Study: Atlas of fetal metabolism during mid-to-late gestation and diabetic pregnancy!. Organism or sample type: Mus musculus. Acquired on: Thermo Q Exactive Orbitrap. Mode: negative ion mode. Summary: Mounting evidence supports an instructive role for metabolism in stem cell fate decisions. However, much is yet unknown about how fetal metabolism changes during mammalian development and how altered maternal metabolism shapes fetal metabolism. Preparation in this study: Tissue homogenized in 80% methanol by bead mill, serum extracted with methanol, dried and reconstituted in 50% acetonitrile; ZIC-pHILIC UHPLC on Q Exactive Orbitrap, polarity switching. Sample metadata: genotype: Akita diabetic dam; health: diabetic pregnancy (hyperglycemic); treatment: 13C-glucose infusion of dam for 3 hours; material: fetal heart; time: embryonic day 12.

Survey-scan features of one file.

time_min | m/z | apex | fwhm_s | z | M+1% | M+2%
12.47 | 252.0809 | 1.0e4 | 13 | - | - | -
12.47 | 386.9851 | 8.6e3 | 23 | - | - | -
12.47 | 143.0811 | 7.9e3 | 33 | - | - | -
12.47 | 150.0005 | 7.9e3 | 85 | - | - | -
12.47 | 332.0641 | 7.4e3 | 26 | - | - | -
12.52 | 183.0286 | 4.3e4 | 56 | - | - | -
12.52 | 223.0869 | 3.6e4 | 30 | - | - | -
12.52 | 188.9930 | 2.3e4 | 26 | - | - | -
12.52 | 374.1332 | 1.9e4 | 26 | - | - | -
12.52 | 327.0306 | 1.7e4 | 33 | - | - | -
12.52 | 263.0797 | 1.7e4 | 33 | - | - | -
12.52 | 185.0267 | 1.5e4 | 49 | - | - | -
12.52 | 476.1434 | 1.1e4 | 26 | - | - | -
12.52 | 329.0511 | 9.7e3 | 23 | - | - | -
12.52 | 72.0076 | 9.2e3 | 505 | - | - | -
12.52 | 385.0149 | 9.1e3 | 16 | - | - | -
12.52 | 372.9994 | 8.0e3 | 23 | - | - | -
12.52 | 393.0022 | 7.4e3 | 23 | - | - | -
12.52 | 105.0178 | 7.3e3 | 153 | - | - | -
12.52 | 227.0915 | 7.0e3 | 29 | - | - | -
12.58 | 320.0612 | 1.3e5 | 16 | 1 | 14 | -
12.58 | 342.0431 | 3.7e4 | 16 | - | - | -
12.58 | 138.9861 | 3.0e4 | 111 | - | - | -
12.58 | 364.0252 | 1.7e4 | 16 | - | - | -
12.58 | 252.0142 | 1.6e4 | 13 | - | - | -
12.58 | 391.0013 | 1.5e4 | 33 | - | - | -
12.58 | 265.0446 | 1.2e4 | 29 | - | - | -
12.58 | 289.0587 | 1.2e4 | 30 | - | - | -
12.58 | 97.0392 | 7.9e3 | 87 | - | - | -
12.58 | 149.0594 | 7.7e3 | 357 | - | - | -
12.63 | 302.0508 | 2.5e4 | 20 | - | - | -
12.63 | 258.9202 | 2.0e4 | 136 | - | - | -
12.63 | 278.9197 | 9.0e3 | 23 | - | - | -
12.63 | 264.1597 | 8.7e3 | 20 | - | - | -
12.63 | 242.1752 | 7.0e3 | 33 | - | - | -
12.68 | 198.9530 | 7.1e4 | 132 | - | - | -
12.68 | 298.9126 | 2.2e4 | 149 | - | - | -
12.68 | 160.9682 | 2.1e4 | 136 | - | - | -
12.68 | 306.1663 | 2.0e4 | 23 | - | - | -
12.68 | 244.1654 | 1.0e4 | 20 | - | - | -
12.68 | 237.9068 | 9.1e3 | 17 | - | - | -
12.68 | 251.0393 | 7.8e3 | 23 | - | - | -
12.68 | 137.9897 | 7.2e3 | 94 | - | - | -
12.74 | 94.9915 | 1.1e5 | 20 | - | - | -
12.74 | 220.9352 | 4.0e4 | 145 | - | - | -
12.74 | 182.9783 | 2.4e4 | 23 | - | - | -
12.74 | 276.9312 | 1.7e4 | 118 | - | - | -
12.74 | 260.9283 | 1.7e4 | 132 | - | - | -
12.74 | 186.9642 | 1.3e4 | 128 | - | - | -
12.79 | 164.9826 | 2.2e4 | 77 | - | - | -
12.79 | 199.9526 | 9.8e3 | 80 | - | - | -
12.79 | 120.0440 | 9.4e3 | 443 | - | - | -
12.85 | 144.9144 | 1.5e4 | 95 | - | - | -
12.90 | 182.9760 | 1.9e4 | 370 | - | - | -
12.90 | 182.9268 | 1.2e4 | 37 | - | - | -
12.90 | 104.9986 | 1.1e4 | 142 | - | - | -
12.90 | 341.1908 | 1.1e4 | 13 | - | - | -
12.96 | 182.0084 | 2.2e4 | 17 | - | - | -
12.96 | 225.9982 | 1.9e4 | 20 | - | - | -
12.96 | 173.0947 | 1.4e4 | 14 | - | - | -
12.96 | 337.0262 | 1.2e4 | 24 | - | - | -
13.02 | 131.0811 | 1.3e5 | 24 | 1 | 6 | -
13.02 | 235.0779 | 9.3e4 | 30 | - | - | -
13.02 | 369.1967 | 6.2e4 | 20 | 1 | 11 | -
13.02 | 279.0679 | 6.1e4 | 27 | - | - | -
13.02 | 301.0497 | 6.0e4 | 27 | - | - | -
13.02 | 384.1911 | 5.4e4 | 27 | 1 | 16 | -
13.02 | 229.0609 | 5.1e4 | 27 | - | - | -
13.02 | 293.0624 | 4.5e4 | 30 | - | - | -
13.02 | 178.0585 | 4.2e4 | 27 | - | - | -
13.02 | 271.0807 | 4.0e4 | 24 | - | - | -
13.02 | 362.1469 | 3.9e4 | 27 | - | - | -
13.02 | 257.0860 | 3.6e4 | 27 | - | - | -
13.02 | 347.2149 | 3.6e4 | 20 | - | - | -
13.02 | 295.0326 | 3.5e4 | 27 | - | - | -
13.02 | 213.0833 | 3.5e4 | 27 | - | - | -
13.02 | 225.0031 | 3.3e4 | 20 | - | - | -
13.02 | 253.0754 | 3.1e4 | 24 | - | - | -
13.02 | 174.1006 | 2.8e4 | 27 | - | - | -
13.02 | 315.0441 | 2.4e4 | 27 | - | - | -
13.02 | 391.1788 | 2.3e4 | 17 | - | - | -
13.02 | 335.0251 | 2.2e4 | 27 | - | - | -
13.02 | 251.0934 | 1.7e4 | 27 | - | - | -
13.02 | 211.0591 | 1.7e4 | 27 | - | - | -
13.02 | 184.9370 | 1.7e4 | 47 | - | - | -
13.02 | 156.0765 | 1.4e4 | 27 | - | - | -
13.02 | 112.9359 | 1.4e4 | 27 | - | - | -
13.02 | 385.0316 | 1.1e4 | 31 | - | - | -
13.02 | 400.9961 | 1.1e4 | 27 | - | - | -
13.02 | 384.1286 | 1.0e4 | 27 | - | - | -
13.02 | 295.0417 | 8.7e3 | 24 | - | - | -
13.02 | 251.0520 | 8.2e3 | 20 | - | - | -
13.07 | 182.9377 | 6.2e4 | 27 | - | - | -
13.07 | 319.0476 | 2.0e4 | 27 | - | - | -
13.07 | 173.0957 | 1.6e4 | 17 | - | - | -
13.07 | 341.0419 | 1.3e4 | 34 | - | - | -
13.07 | 317.0233 | 1.1e4 | 27 | - | - | -
13.07 | 406.1729 | 7.8e3 | 14 | - | - | -
13.07 | 407.0133 | 7.1e3 | 17 | - | - | -
13.13 | 197.9567 | 1.7e4 | 122 | - | - | -
